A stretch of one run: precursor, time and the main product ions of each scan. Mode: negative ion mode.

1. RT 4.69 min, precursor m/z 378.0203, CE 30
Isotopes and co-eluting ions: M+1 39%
strong (>30%): 154.0129 154.0416 236.0063
medium (5-30%): 154.0537

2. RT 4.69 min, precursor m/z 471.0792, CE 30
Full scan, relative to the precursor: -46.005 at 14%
strong (>30%): 205.0564

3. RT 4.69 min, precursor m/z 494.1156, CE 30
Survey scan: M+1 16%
strong (>30%): 154.0155
weak (<5%): 61.9914

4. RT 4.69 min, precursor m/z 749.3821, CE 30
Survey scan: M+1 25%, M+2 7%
strong (>30%): 154.0179

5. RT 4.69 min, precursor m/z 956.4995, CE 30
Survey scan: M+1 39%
strong (>30%): 956.4813
medium (5-30%): 956.5212

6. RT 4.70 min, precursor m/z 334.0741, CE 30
strong (>30%): 154.0171

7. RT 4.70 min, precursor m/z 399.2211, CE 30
strong (>30%): 216.9968 317.0122
medium (5-30%): 101.0279

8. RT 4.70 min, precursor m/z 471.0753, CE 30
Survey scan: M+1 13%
strong (>30%): 265.0186

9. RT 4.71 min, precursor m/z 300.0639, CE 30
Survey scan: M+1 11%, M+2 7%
strong (>30%): 140.0284 168.0588
medium (5-30%): 113.0153 118.0466 152.0301 178.0336 196.0517 213.0224
weak (<5%): 59.0145 184.0348

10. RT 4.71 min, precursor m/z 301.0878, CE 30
strong (>30%): 59.0142 154.0176 159.0115
medium (5-30%): 98.9896 115.0290 124.0032 124.0101 141.0334 157.0387 169.0628 201.0246 201.0322 240.9921
weak (<5%): 79.9543 140.0265

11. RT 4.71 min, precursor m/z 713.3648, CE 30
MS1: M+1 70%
strong (>30%): 124.0059 154.0164 558.3543

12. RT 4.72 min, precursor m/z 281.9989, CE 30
strong (>30%): 61.9893 112.0016 124.0058 161.9933
medium (5-30%): 154.0148

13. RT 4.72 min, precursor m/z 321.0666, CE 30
strong (>30%): 141.0032
medium (5-30%): 59.0141 127.0190 260.9654

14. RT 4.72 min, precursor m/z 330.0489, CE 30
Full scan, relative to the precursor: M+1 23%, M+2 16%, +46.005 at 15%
strong (>30%): 61.9891 80.9662

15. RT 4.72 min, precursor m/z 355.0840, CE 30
strong (>30%): 72.9935

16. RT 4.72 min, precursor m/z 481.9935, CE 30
strong (>30%): 124.0053

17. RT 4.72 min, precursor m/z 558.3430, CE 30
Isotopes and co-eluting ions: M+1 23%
strong (>30%): 528.3358 558.3485
medium (5-30%): 540.3545
weak (<5%): 229.1517 556.5675

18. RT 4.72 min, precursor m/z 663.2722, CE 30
strong (>30%): 663.2686
medium (5-30%): 334.1220

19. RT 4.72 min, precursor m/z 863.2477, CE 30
strong (>30%): 863.2474
medium (5-30%): 863.2064

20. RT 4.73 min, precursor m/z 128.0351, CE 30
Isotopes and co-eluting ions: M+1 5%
strong (>30%): 82.0293

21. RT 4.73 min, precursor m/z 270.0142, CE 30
strong (>30%): 129.0207 130.0239 190.0438
medium (5-30%): 86.0010 99.0099 128.0340 128.0423 166.0405 175.0079 175.0265 189.0401

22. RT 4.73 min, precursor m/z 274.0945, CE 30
strong (>30%): 59.0151 98.0252

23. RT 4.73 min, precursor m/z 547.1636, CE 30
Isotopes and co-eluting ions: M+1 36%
strong (>30%): 307.0758 367.0964 367.1092

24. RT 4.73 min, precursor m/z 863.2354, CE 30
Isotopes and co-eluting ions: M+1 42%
strong (>30%): 863.2421
medium (5-30%): 845.2288
weak (<5%): 787.2280 845.2681

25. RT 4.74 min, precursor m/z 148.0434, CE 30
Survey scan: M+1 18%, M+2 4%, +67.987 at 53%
strong (>30%): 46.9977

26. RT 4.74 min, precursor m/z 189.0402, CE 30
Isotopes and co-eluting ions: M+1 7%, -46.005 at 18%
strong (>30%): 69.0315

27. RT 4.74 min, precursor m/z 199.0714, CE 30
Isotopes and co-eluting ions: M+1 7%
strong (>30%): 59.0170 116.9305 116.9439 116.9522
medium (5-30%): 43.0012

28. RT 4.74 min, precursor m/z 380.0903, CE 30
strong (>30%): 72.9944 154.0452 175.0282
medium (5-30%): 128.0347

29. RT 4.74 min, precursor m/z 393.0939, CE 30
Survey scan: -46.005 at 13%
strong (>30%): 59.0136 393.0898
medium (5-30%): 72.9956 124.0060 169.0200

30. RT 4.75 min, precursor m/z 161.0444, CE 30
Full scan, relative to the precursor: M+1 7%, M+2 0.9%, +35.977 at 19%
strong (>30%): 59.0155

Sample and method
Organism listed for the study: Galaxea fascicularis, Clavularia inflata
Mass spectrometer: ABI Sciex 6600 TripleTOF
Material: whole coral holobiont
Treatment: control (27 °C)
Time: 72 h
Method: HILIC, negative mode
Run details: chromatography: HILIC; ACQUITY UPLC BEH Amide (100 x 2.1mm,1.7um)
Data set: Lineage-Specific Thermal Tolerance Mechanisms in Stony and Soft Corals: Insights from Photophysiology and Metabolomics
